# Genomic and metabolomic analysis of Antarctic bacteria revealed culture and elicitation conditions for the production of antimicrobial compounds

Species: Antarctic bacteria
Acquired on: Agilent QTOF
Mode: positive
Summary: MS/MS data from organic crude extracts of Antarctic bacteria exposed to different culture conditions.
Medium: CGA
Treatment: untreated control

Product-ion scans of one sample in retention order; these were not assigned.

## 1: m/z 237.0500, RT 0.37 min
93.041:5 96.043:8 98.097:14 104.993:28 110.069:9 122.065:13 124.073:10 135.001:13 137.105:11 144.142:10 146.097:20 147.094:13 147.112:21 161.108:7 163.012:70 166.063:12 180.015:5 180.121:15 205.020:14 220.133:8 221.007:7 237.050:100

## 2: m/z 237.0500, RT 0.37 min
56.047:75 67.052:31 80.048:21 80.973:47 82.050:97 83.059:63 83.109:18 84.958:18 89.953:41 92.064:18 93.048:7 94.053:34 95.049:28 95.066:27 96.088:20 98.094:8 110.069:57 111.072:17 126.089:100 133.071:6 134.093:11 137.072:21 147.065:15 148.098:23 151.101:40 152.111:62 159.089:5 167.940:16

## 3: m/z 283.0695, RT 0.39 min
110.069:9 219.061:100 222.110:15 241.014:14

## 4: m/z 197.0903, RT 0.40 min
56.043:21 58.058:19 60.036:12 68.042:5 70.057:16 72.039:5 84.035:13 86.053:71 108.072:5 123.054:13 125.060:11 130.041:7 141.058:100 142.061:12 151.077:8 169.090:19 182.038:21 182.050:21

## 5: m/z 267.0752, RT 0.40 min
176.046:4 203.070:100 204.077:6

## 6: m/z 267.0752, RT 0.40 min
85.970:6 176.046:44 192.027:4 203.070:100 204.083:8 221.086:6 253.044:6

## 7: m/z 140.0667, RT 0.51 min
52.996:6 56.962:6 57.065:3 70.954:6 84.077:5 84.957:3 87.023:6 95.063:4 96.075:70 97.019:6 97.076:3 98.990:3 114.029:5 115.053:4 140.065:100

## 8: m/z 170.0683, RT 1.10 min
69.029:100 84.049:12 86.029:89 112.011:11 126.007:21 126.086:12 128.015:5 128.834:7 129.067:10 143.046:4 152.026:11 153.042:18

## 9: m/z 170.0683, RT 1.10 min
55.025:7 57.041:9 58.037:5 68.021:10 69.029:29 71.008:14 81.039:11 85.011:7 86.030:100 87.033:8 95.996:8 97.047:10 98.018:10 99.017:8 124.049:6 126.012:16 126.052:10 127.011:6 155.032:5

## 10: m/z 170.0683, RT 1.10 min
55.027:8 56.022:6 57.999:15 58.036:29 65.011:13 66.019:13 68.021:100 69.022:17 77.013:17 83.999:9 86.028:41 89.005:9 91.025:6 97.007:7 98.013:9 116.026:17 127.019:7 128.028:11 143.030:10 154.034:12 167.036:19

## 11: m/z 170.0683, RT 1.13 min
54.990:11 55.030:7 56.994:14 58.038:14 68.018:6 69.028:12 71.005:11 72.053:12 73.009:9 85.031:14 86.029:100 87.030:6 94.003:11 94.040:5 98.017:23 98.032:6 99.011:12 114.009:33 116.016:16 117.007:15 123.042:6 126.005:58 127.000:8 128.003:7 144.048:11 152.020:27 153.020:6 167.022:13

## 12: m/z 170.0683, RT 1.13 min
53.014:8 56.993:10 57.017:7 57.999:20 58.037:14 59.902:6 65.008:5 68.021:100 69.023:15 70.036:14 80.028:6 86.030:34 89.005:12 90.009:4 98.022:11 103.022:8 115.022:7 116.023:13 117.035:22 128.027:24 141.043:11

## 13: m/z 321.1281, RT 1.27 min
106.033:6 149.017:2 157.062:2 157.083:2 165.079:2 171.942:3 187.057:11 207.150:2 247.087:5 248.141:1 253.139:4 296.193:3 305.136:4 321.129:100

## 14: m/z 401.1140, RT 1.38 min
155.029:93 171.024:82 242.110:21 245.770:100 343.038:13

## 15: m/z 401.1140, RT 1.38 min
69.001:100 190.077:20 200.813:19 251.001:10 261.037:25 281.997:22 288.074:8 290.125:37 299.006:15 305.069:34 330.121:25 356.049:21 367.158:18 371.098:11 384.067:67 385.062:60

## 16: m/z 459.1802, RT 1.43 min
73.027:4 129.861:8 171.126:5 213.059:5 240.117:9 269.089:16 269.105:9 285.000:7 299.098:19 299.115:9 306.117:6 355.023:5 355.139:26 387.135:4 419.472:5 459.177:100

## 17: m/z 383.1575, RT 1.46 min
64.975:9 101.054:4 132.079:7 145.060:8 150.046:2 167.066:5 171.054:4 240.090:1 253.106:2 254.157:4 268.008:4 270.124:3 282.098:2 295.094:2 298.118:2 301.123:7 351.078:4 365.152:5 383.158:100

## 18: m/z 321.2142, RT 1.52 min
59.045:7 97.097:5 122.102:8 147.077:5 152.112:1 162.119:13 163.124:13 167.112:8 183.125:3 195.116:7 203.139:2 205.128:5 207.135:3 209.125:21 212.109:2 223.085:6 224.021:2 225.126:9 227.122:4 239.132:5 263.169:4 293.218:5 321.216:100

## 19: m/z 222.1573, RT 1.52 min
57.067:4 58.062:3 86.058:5 86.090:4 108.047:4 109.057:4 111.070:2 130.064:15 139.069:4 144.080:4 147.076:6 151.141:5 152.117:5 159.112:2 163.005:5 166.083:5 166.099:8 177.123:6 178.078:2 181.076:1 195.146:6 204.144:5 205.113:8 206.124:3 207.134:9 222.158:100

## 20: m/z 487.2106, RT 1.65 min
204.888:2 205.067:3 297.142:1 308.155:3 318.116:2 327.140:1 349.187:3 349.248:1 355.132:1 356.287:1 375.186:4 391.218:3 405.225:3 442.148:3 456.042:1 485.501:1 487.213:100

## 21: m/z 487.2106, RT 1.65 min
55.052:100 140.064:13 163.109:47 177.123:40 195.060:69 200.165:39 211.097:51 226.072:55 238.188:16 242.100:9 244.111:30 247.141:50 249.117:28 289.131:11 298.137:5 314.138:20 318.109:28 328.166:22 355.132:14 356.130:10 386.670:15 444.215:10 471.229:20 473.253:13

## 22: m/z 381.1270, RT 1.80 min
109.099:1 110.876:2 175.106:5 183.059:8 219.176:11 239.991:3 279.157:7 291.211:3 311.192:2 322.175:4 322.237:2 335.100:3 337.181:6 341.223:7 366.423:7 381.130:100

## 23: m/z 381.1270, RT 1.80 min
72.084:10 107.086:6 122.841:4 123.040:9 126.054:5 136.072:15 163.110:24 173.083:3 173.102:6 195.099:18 197.080:5 200.083:21 205.151:6 215.161:11 220.129:6 235.204:5 247.175:7 248.170:2 265.174:16 269.134:8 293.179:3 297.142:9 323.318:8 335.182:16 339.310:5 340.177:1 378.877:6 381.127:100

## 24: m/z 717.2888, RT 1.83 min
183.059:9 195.059:36 213.071:33 261.103:15 269.095:36 270.091:13 281.100:15 282.102:24 293.102:12 299.112:32 300.107:17 355.130:43 355.153:17 356.144:28 367.136:32 385.156:44 386.150:9 441.168:77 442.184:9 471.187:49 472.181:16 527.203:32 528.211:15 557.210:23 557.240:18 613.241:29 614.240:9 717.289:100

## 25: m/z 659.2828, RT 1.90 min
195.057:8 299.104:6 377.277:2 384.165:3 395.154:2 413.172:5 461.291:4 508.843:3 511.296:1 577.410:2 613.217:1 632.428:1 644.415:2 659.287:100

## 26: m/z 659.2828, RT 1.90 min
140.068:9 174.131:10 256.229:4 311.264:8 339.296:2 349.120:6 355.135:12 355.171:5 359.098:3 364.116:6 369.241:7 400.135:5 414.172:3 414.697:1 453.047:5 469.212:4 479.194:5 521.220:3 527.219:2 530.617:2 555.237:8 597.261:4 607.389:1 630.299:5 657.493:1 659.285:100

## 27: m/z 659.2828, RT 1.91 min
111.120:37 133.079:47 138.088:45 140.072:23 154.079:25 184.008:24 184.069:42 196.139:55 223.092:30 269.097:31 309.125:18 317.093:28 327.135:27 327.152:21 355.128:100 407.149:18 412.271:21 413.185:19 441.164:33 446.280:19 469.194:28 472.724:21 495.267:52 517.297:44 555.244:28 567.293:22 603.259:27 659.283:25

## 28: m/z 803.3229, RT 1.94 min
412.250:1 439.230:2 441.167:7 512.147:5 643.247:5 657.160:4 719.462:7 799.747:1 803.328:100

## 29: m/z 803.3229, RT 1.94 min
160.032:7 232.052:11 355.138:1 385.134:7 448.761:7 503.661:4 527.194:15 547.635:2 606.779:10 630.323:8 669.369:6 687.425:1 699.309:3 746.030:6 757.148:8 760.263:9 786.548:4 797.832:5 803.324:100

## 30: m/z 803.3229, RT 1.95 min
59.046:17 198.109:31 213.069:15 224.124:13 281.097:8 355.138:14 357.190:24 367.129:13 385.155:13 405.190:8 421.179:20 439.220:21 442.182:9 463.185:8 527.210:26 528.204:38 558.212:9 585.254:12 599.249:22 613.246:100 643.257:20 644.247:25 670.392:16 671.493:10 699.283:34 699.319:7 787.445:12 803.326:97

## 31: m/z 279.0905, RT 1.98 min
84.074:25 113.091:40 145.093:73 147.076:13 168.095:92 179.060:81 201.035:90 206.147:100 211.135:42 224.162:66 245.073:57 251.209:39 261.209:47 262.723:21 264.148:48 265.168:54

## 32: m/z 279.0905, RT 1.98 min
55.048:28 57.064:21 67.049:23 68.993:29 71.043:10 81.064:33 85.024:33 87.028:40 95.075:11 99.043:42 108.076:10 122.092:24 123.075:15 123.108:14 135.079:36 135.110:24 140.073:19 167.055:15 179.098:18 180.004:17 181.076:16 201.038:100 206.147:43 207.140:23 215.170:17 224.149:31 239.099:16 262.175:24

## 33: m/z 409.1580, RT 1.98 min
84.036:1 89.050:2 103.973:1 153.066:2 153.117:1 189.079:2 197.073:1 198.079:2 209.085:2 225.063:2 228.088:2 233.179:2 248.162:1 289.173:1 294.129:2 296.182:1 298.126:5 328.021:4 338.180:1 348.195:3 350.317:2 392.104:1 392.144:1 392.202:2 393.265:2 406.781:1 409.155:100

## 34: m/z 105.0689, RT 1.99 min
51.020:5 65.033:7 77.034:68 78.036:6 79.049:39 102.950:4 103.046:3 105.065:100

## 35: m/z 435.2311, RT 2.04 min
115.960:1 222.144:1 297.234:3 319.143:2 369.732:1 379.179:1 421.237:2 431.869:1 435.232:100

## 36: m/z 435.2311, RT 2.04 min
57.065:1 69.067:2 97.061:1 137.084:1 171.088:1 173.052:2 177.173:1 208.132:1 219.171:1 229.081:1 258.732:1 285.100:1 288.095:1 296.128:1 297.236:1 303.122:1 323.175:1 330.028:1 373.284:1 391.086:1 417.165:2 418.273:1 420.327:1 432.717:1 435.234:100

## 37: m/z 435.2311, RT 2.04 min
56.966:25 56.976:5 57.068:44 59.046:73 83.051:13 83.084:32 95.083:50 96.090:11 105.065:20 119.086:12 137.047:32 142.084:27 153.143:12 157.058:20 169.076:11 231.133:27 303.113:84 308.168:19 338.283:16 351.230:6 361.161:26 380.169:26 399.245:20 432.947:5 435.234:100

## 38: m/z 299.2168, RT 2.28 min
85.103:6 99.079:3 113.080:5 121.099:5 145.068:10 155.084:10 188.040:3 189.127:3 238.209:8 242.241:1 253.101:8 261.053:4 273.116:2 282.294:2 299.219:100

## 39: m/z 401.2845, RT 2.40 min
89.061:46 129.055:28 146.961:54 161.129:100 272.304:41

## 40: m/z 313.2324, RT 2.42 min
285.071:2 313.233:100

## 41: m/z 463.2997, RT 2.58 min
68.011:29 81.061:17 82.996:5 95.031:96 97.014:23 98.021:100 111.029:92 112.032:69 127.024:26 128.023:17 141.036:28 142.043:25 149.114:46 156.057:39 171.055:16 186.068:10 199.086:35 231.082:18 337.156:56 338.156:10 377.173:28 391.191:29 391.938:6

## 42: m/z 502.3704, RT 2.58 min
57.058:14 71.072:5 89.048:26 121.050:14 133.071:19 147.065:7 177.093:14 209.099:6 235.121:4 237.164:4 247.194:5 291.225:5 335.235:4 359.193:31 397.275:9 432.217:6 454.973:13 485.332:100 486.337:34 488.342:7

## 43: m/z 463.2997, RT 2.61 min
57.058:100 58.061:72 60.072:32 69.059:38 71.073:47 83.073:39 89.049:82 110.058:27 111.103:46 133.072:77 156.093:8 177.098:22 178.082:25 219.165:23 243.046:50 277.036:12 298.257:12 315.267:17 325.260:19 377.231:20 421.218:16 421.339:21 422.184:23 422.242:22 435.316:29 461.719:16

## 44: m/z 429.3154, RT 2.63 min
57.067:5 73.042:15 79.052:4 96.083:3 120.074:2 133.094:4 145.097:3 149.077:2 159.114:7 171.033:2 217.184:2 258.190:6 260.109:1 316.913:1 372.226:2 429.311:100

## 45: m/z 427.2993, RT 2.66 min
69.036:1 133.086:1 271.149:7 302.223:3 367.314:2 410.378:1 411.267:2 411.305:3 412.156:1 412.314:2 413.331:2 427.301:100

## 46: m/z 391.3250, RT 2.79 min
57.066:2 64.975:1 89.056:2 95.083:1 97.069:1 103.981:1 111.075:3 122.061:1 151.068:1 181.088:1 219.109:1 229.157:1 236.128:2 281.208:1 283.231:1 316.260:1 333.293:1 335.270:1 335.304:1 375.231:1 376.257:1 391.328:100

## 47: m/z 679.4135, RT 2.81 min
679.419:100

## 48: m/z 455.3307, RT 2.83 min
455.335:100

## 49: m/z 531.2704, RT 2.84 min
119.085:100 120.088:11 121.091:7 127.036:6 133.062:21 139.073:7 151.076:5 159.115:5 175.094:4 217.123:6 224.109:5 235.050:5 237.122:4 261.112:6 308.116:11 357.249:5 472.303:6 479.106:5 507.409:5 515.246:11 517.286:5 531.269:7

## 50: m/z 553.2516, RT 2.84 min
73.026:26 89.061:5 117.091:4 122.093:13 178.113:3 219.165:8 242.277:15 287.194:11 315.296:4 327.207:3 352.253:6 376.316:4 509.397:6 537.334:15 537.374:5 537.440:15 553.254:100

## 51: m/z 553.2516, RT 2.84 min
59.047:16 71.083:6 73.028:20 87.041:8 119.086:9 120.085:14 133.086:6 179.117:4 206.107:6 238.028:6 248.139:8 257.243:8 261.114:9 278.144:4 283.177:10 292.130:4 313.171:9 332.793:6 347.285:6 355.197:11 405.299:7 425.269:3 443.200:6 443.286:7 509.413:4 538.314:4 539.380:5 553.257:100
